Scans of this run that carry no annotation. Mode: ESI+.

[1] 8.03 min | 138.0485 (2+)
{"mass_to_charge": [60.044,61.002,63.018,75.014,76.997,89.042,91.040,94.066,110.060,138.049], "I": [9,12,74,6,7,16,100,11,7,74]}

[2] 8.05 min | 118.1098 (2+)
{"mass_to_charge": [58.066,59.074], "I": [100,84]}

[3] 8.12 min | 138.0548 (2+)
{"mass_to_charge": [57.053,61.002,63.018,89.043,91.040,92.050,94.066,96.045,110.060,138.056], "I": [3,4,29,4,35,6,14,3,8,100]}

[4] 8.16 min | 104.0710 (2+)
{"mass_to_charge": [56.050,61.011,86.061], "I": [40,100,4]}

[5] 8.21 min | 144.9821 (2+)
{"mass_to_charge": [62.930,121.966,144.982], "I": [57,100,11]}

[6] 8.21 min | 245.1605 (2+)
{"mass_to_charge": [70.066,71.061,112.051,113.055,115.087,157.097,158.081,175.108,214.119,245.161], "I": [23,13,15,10,9,10,14,11,9,100]}

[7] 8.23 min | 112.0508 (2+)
{"mass_to_charge": [52.019,67.030,68.014,69.045,94.040,95.025,112.051], "I": [1,2,1,8,4,26,100]}

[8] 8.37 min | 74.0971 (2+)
{"mass_to_charge": [50.198,54.301,56.547,74.097], "I": [1,1,1,100]}

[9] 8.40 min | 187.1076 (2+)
{"mass_to_charge": [70.066,113.000,187.108], "I": [100,4,25]}

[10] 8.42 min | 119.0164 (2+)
{"mass_to_charge": [55.019,59.069,59.074,73.029,74.951,74.991,75.027,77.006,85.613,119.016], "I": [14,8,7,100,5,51,11,87,6,38]}

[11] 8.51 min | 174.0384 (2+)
{"mass_to_charge": [50.006,51.235,68.049,71.050,79.297,115.076,160.410,165.869,174.039,185.164], "I": [1,1,1,1,1,9,1,1,100,1]}

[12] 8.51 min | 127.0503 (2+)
{"mass_to_charge": [81.045,84.081,127.050], "I": [100,8,21]}

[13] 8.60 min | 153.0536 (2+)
{"mass_to_charge": [55.030,56.033,108.039,110.035,111.032,111.039,128.046,129.050,135.030,136.035], "I": [14,12,9,38,12,81,12,27,19,100]}

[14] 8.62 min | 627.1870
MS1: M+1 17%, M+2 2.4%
{"mass_to_charge": [174.039,325.088], "I": [100,92]}

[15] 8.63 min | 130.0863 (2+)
{"mass_to_charge": [56.050,57.071,74.097,84.081,130.086], "I": [5,5,6,100,26]}

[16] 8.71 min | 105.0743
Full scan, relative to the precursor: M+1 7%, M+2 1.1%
{"mass_to_charge": [58.066,59.069,105.075], "I": [36,100,15]}

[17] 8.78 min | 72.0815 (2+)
{"mass_to_charge": [53.039,55.055,56.050,57.058,72.081], "I": [4,100,4,25,65]}

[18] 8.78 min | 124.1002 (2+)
{"mass_to_charge": [59.068,77.092,83.061], "I": [25,100,7]}

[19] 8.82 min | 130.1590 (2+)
{"mass_to_charge": [56.050,84.081,130.159], "I": [5,100,6]}

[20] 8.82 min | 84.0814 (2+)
{"mass_to_charge": [56.050,67.055,84.081], "I": [24,3,100]}

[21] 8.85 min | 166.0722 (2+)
{"mass_to_charge": [69.045,96.056,107.025,120.081,121.051,124.051,124.087,125.035,149.046,166.072], "I": [3,6,9,8,5,3,3,5,10,100]}

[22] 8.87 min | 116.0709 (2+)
{"mass_to_charge": [70.066,116.071], "I": [100,17]}

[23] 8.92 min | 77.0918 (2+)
{"mass_to_charge": [57.053,59.068,61.065,77.092], "I": [3,100,22,47]}

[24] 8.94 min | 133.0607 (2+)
{"mass_to_charge": [55.523,72.045,73.040,90.056,115.050], "I": [19,42,30,100,94]}

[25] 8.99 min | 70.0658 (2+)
{"mass_to_charge": [68.050,70.066], "I": [2,100]}

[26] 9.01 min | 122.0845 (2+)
{"mass_to_charge": [75.076,122.085], "I": [100,19]}

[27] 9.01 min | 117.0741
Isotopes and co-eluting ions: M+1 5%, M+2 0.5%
{"mass_to_charge": [70.066,71.069,117.074], "I": [27,100,21]}

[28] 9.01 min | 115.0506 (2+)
{"mass_to_charge": [55.019,61.040,70.029,72.045,72.081,73.040,77.357,98.024,115.050,120.337], "I": [23,7,25,14,7,100,7,9,37,7]}

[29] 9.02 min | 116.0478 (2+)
{"mass_to_charge": [70.066], "I": [100]}

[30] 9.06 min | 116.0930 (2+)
{"mass_to_charge": [70.066], "I": [100]}

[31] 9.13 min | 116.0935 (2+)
{"mass_to_charge": [70.066], "I": [100]}

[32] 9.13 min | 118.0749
{"mass_to_charge": [55.055,70.066,71.069,72.081,118.076], "I": [20,45,6,100,9]}

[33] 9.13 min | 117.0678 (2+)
{"mass_to_charge": [70.066,71.069], "I": [30,100]}

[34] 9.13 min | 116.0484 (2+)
{"mass_to_charge": [70.066], "I": [100]}

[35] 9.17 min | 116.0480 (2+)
{"mass_to_charge": [70.066], "I": [100]}

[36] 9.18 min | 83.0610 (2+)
{"mass_to_charge": [62.657,77.022,83.061,93.110], "I": [59,58,100,68]}

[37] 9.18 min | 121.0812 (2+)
{"mass_to_charge": [74.073,74.079,75.076,121.080], "I": [100,20,11,19]}

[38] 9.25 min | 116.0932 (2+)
{"mass_to_charge": [70.066], "I": [100]}

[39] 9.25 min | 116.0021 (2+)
{"mass_to_charge": [70.066], "I": [100]}

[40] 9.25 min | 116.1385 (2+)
{"mass_to_charge": [70.066], "I": [100]}

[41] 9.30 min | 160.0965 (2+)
{"mass_to_charge": [60.082,70.066,72.081,100.076,100.614,101.060,114.092,160.097], "I": [2,4,6,44,1,5,5,100]}

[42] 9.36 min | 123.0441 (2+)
{"mass_to_charge": [53.039,77.039,95.050,105.045,123.044], "I": [10,7,100,7,34]}

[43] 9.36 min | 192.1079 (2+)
{"mass_to_charge": [98.078,101.070,114.073,127.076,130.068,145.100,156.074,174.085,192.108], "I": [52,22,4,22,27,100,17,72,12]}

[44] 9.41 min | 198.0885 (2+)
{"mass_to_charge": [72.081,86.097,100.113,139.016,198.089,214.930], "I": [14,5,100,5,33,7]}

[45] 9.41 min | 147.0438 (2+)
{"mass_to_charge": [64.928,65.039,91.055,101.079,103.054,119.049,123.965,147.044], "I": [5,12,46,4,4,100,12,43]}

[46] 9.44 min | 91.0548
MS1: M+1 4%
{"mass_to_charge": [51.997,65.039,91.055], "I": [2,19,100]}

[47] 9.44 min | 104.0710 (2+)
{"mass_to_charge": [57.034,58.066,86.060,104.071], "I": [4,100,6,7]}

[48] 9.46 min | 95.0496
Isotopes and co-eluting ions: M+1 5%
{"mass_to_charge": [53.039,67.055,84.728,88.352,95.050], "I": [16,5,4,4,100]}

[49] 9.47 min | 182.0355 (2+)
{"mass_to_charge": [91.055,95.050,107.050,119.049,123.044,136.076,147.044,165.055], "I": [49,18,3,24,29,100,18,67]}

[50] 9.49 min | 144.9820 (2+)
{"mass_to_charge": [62.930,70.056,98.078,100.530,114.073,121.966,127.076,127.086,132.088,144.982], "I": [56,7,100,5,6,73,33,5,5,9]}

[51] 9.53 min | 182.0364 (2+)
{"mass_to_charge": [91.055,95.050,107.050,119.049,123.044,136.076,147.044,165.055], "I": [53,20,4,25,29,100,19,66]}

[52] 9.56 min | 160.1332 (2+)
{"mass_to_charge": [55.055,58.066,59.050,60.082,83.050,101.060,160.133], "I": [20,1,5,26,6,27,100]}

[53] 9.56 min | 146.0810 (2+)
{"mass_to_charge": [60.082,82.066,87.045,100.076,128.071,146.081], "I": [21,6,34,100,4,42]}

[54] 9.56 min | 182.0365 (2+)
{"mass_to_charge": [91.055,95.050,107.050,119.049,123.044,136.076,147.044,165.055], "I": [54,22,4,24,30,100,17,68]}

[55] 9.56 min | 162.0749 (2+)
{"mass_to_charge": [57.034,58.066,59.074,60.082,85.029,102.092,103.039], "I": [16,9,7,100,51,38,85]}

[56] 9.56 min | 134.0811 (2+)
{"mass_to_charge": [70.066,72.081,79.055,88.076,98.097,106.066,108.347,109.301,116.071,134.081], "I": [49,4,7,100,5,7,4,3,12,14]}

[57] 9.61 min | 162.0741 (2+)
{"mass_to_charge": [57.034,58.066,59.074,60.082,85.029,102.092,103.039], "I": [14,9,6,100,45,36,81]}

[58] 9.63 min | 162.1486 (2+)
{"mass_to_charge": [57.034,58.066,59.074,60.082,85.029,102.092,103.039], "I": [15,11,6,100,47,37,84]}

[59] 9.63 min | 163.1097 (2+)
{"mass_to_charge": [57.034,58.038,60.082,61.085,85.029,86.032,102.092,103.039,103.095,104.043], "I": [13,12,100,75,41,49,19,70,43,82]}

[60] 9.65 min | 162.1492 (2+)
{"mass_to_charge": [57.034,58.066,59.074,60.081,85.029,102.092,103.039], "I": [16,10,8,100,46,38,86]}

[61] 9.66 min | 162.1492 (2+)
{"mass_to_charge": [57.034,58.066,59.074,60.082,85.029,102.092,103.039], "I": [14,9,6,100,50,38,85]}

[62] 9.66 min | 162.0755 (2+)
{"mass_to_charge": [57.034,58.066,59.074,60.081,85.029,102.092,103.039], "I": [16,10,7,100,50,43,88]}

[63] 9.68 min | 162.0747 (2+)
{"mass_to_charge": [57.034,58.066,59.074,60.081,85.029,102.092,103.039], "I": [14,8,7,100,46,39,88]}

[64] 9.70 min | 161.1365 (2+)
{"mass_to_charge": [55.055,56.058,59.050,60.082,61.085,83.050,84.053,101.060,102.063,161.137], "I": [12,12,3,18,10,2,4,10,16,100]}

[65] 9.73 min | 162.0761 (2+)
{"mass_to_charge": [57.034,58.066,59.074,60.082,85.029,102.092,103.039], "I": [15,9,6,100,49,41,86]}

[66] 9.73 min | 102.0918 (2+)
{"mass_to_charge": [58.066,59.074,63.835,71.267,100.372,100.382,102.092], "I": [52,45,3,4,3,3,100]}

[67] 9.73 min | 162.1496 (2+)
{"mass_to_charge": [57.034,58.066,59.074,60.082,85.029,102.092,103.039], "I": [13,9,7,100,44,43,88]}

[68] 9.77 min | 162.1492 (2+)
{"mass_to_charge": [57.034,58.066,59.074,60.082,85.029,102.092,103.039], "I": [16,10,7,100,55,43,80]}

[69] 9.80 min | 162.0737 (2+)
{"mass_to_charge": [57.034,58.066,59.074,60.082,85.029,102.092,103.039], "I": [15,10,7,100,45,36,87]}

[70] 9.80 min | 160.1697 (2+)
{"mass_to_charge": [55.055,58.066,59.050,60.082,83.050,101.060], "I": [85,4,20,100,22,96]}

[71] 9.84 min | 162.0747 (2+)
{"mass_to_charge": [57.034,58.066,59.074,60.082,85.029,102.092,103.039], "I": [15,8,5,100,47,36,93]}

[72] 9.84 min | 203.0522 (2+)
{"mass_to_charge": [70.066,203.053,214.222,214.247], "I": [71,100,3,9]}

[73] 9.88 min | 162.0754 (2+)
{"mass_to_charge": [57.034,58.066,59.074,60.082,85.029,102.092,103.039], "I": [14,9,6,100,48,36,88]}

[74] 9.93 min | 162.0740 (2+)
{"mass_to_charge": [57.034,58.066,59.074,60.082,85.029,102.092,103.039], "I": [17,7,8,100,47,39,91]}

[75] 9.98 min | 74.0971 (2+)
{"mass_to_charge": [52.017,52.630,56.050,56.510,57.046,59.066,59.618,74.097,79.568,90.398], "I": [1,2,2,1,2,2,1,100,1,2]}

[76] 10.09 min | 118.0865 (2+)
{"mass_to_charge": [69.034,72.081,82.066,87.045,100.076,118.087], "I": [18,7,4,100,36,24]}

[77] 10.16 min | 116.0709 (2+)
{"mass_to_charge": [70.066,116.071], "I": [100,18]}

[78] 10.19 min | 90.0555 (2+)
{"mass_to_charge": [61.944,62.655,66.349,72.081,83.198,90.056], "I": [11,11,10,88,9,100]}

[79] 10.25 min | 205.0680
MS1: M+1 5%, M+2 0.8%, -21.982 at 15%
{"mass_to_charge": [111.114,133.848,188.070,205.068], "I": [1,1,2,100]}

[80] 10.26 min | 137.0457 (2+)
{"mass_to_charge": [100.534,110.035,119.036,137.046], "I": [5,7,8,100]}

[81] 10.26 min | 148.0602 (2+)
{"mass_to_charge": [50.155,51.639,56.050,74.061,88.358,102.055,113.420,160.449], "I": [6,6,59,9,7,100,6,6]}

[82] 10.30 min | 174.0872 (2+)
{"mass_to_charge": [60.056,68.050,70.066,71.050,88.076,114.055,130.098,174.088], "I": [9,8,65,11,4,100,4,36]}

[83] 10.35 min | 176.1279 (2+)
{"mass_to_charge": [55.055,57.034,58.066,60.082,71.013,75.045,87.044,116.107,117.055,176.128], "I": [4,5,2,12,3,1,2,6,7,100]}

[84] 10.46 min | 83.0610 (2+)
{"mass_to_charge": [52.614,62.658,65.312,69.814,81.493,83.061,88.298,89.803,95.812,97.728], "I": [82,56,60,77,61,100,62,74,74,59]}

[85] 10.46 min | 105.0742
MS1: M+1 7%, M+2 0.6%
{"mass_to_charge": [58.038,59.458,62.636,63.186,87.064,105.074], "I": [38,22,22,24,100,40]}

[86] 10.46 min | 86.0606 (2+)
{"mass_to_charge": [51.292,57.034,86.061,100.532], "I": [14,100,41,13]}

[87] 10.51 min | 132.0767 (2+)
{"mass_to_charge": [68.050,86.061,87.056,90.056,132.077], "I": [3,8,4,100,65]}

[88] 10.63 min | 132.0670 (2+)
{"mass_to_charge": [86.061,87.056,90.056], "I": [4,3,100]}

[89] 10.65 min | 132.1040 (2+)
{"mass_to_charge": [86.061,87.056,90.056], "I": [4,3,100]}

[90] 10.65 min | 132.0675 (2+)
{"mass_to_charge": [87.056,90.056], "I": [4,100]}

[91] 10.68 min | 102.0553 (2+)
{"mass_to_charge": [56.050,84.045,102.055], "I": [100,5,8]}

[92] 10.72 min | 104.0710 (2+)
{"mass_to_charge": [57.034,58.066,60.082,84.732,86.060,88.673,90.400,104.071], "I": [22,24,100,10,43,11,10,22]}

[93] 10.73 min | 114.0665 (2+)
{"mass_to_charge": [51.465,52.962,55.265,65.651,68.050,75.635,81.209,86.072,88.356,114.066], "I": [3,3,3,3,13,3,3,18,3,100]}

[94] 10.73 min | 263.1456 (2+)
{"mass_to_charge": [90.056,132.077], "I": [13,100]}

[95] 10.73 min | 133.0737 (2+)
{"mass_to_charge": [88.059,90.056,91.059], "I": [3,58,100]}

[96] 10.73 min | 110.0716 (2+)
{"mass_to_charge": [52.067,56.050,59.009,59.230,81.045,82.053,83.061,93.045,110.072], "I": [3,17,3,3,7,6,64,47,100]}

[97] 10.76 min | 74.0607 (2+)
{"mass_to_charge": [56.050,57.034,74.061], "I": [100,50,80]}

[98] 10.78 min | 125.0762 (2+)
{"mass_to_charge": [60.057,78.068,85.807,86.313,89.055,89.730,100.529,104.053,107.066,133.841], "I": [82,100,4,5,5,4,5,4,24,5]}

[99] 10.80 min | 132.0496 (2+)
{"mass_to_charge": [87.056,90.056], "I": [4,100]}

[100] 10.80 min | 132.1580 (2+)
{"mass_to_charge": [87.056,90.056], "I": [3,100]}

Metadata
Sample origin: Mus musculus
Instrument: Thermo Q Exactive HF hybrid Orbitrap
Study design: Neonatal mice were made hyperglycemic with streptozotocin to model phase I retinopathy of prematurity, and retinas at postnatal day 10 were compared with vehicle-injected controls. The study asks how hyperglycemia changes retinal amino acid and metabolite profiles.
Extract: 80% methanol
Material: Retina
Strain: C57BL/6J
Treatment: streptozotocin 50 mg/kg/day i.p. P1-P9
Health: hyperglycemia-associated retinopathy (phase I ROP model)
Time: postnatal day 10
Method: HILIC; SeQuant ZIC-pHILIC (150 x 2.1mm, 5um)
Project: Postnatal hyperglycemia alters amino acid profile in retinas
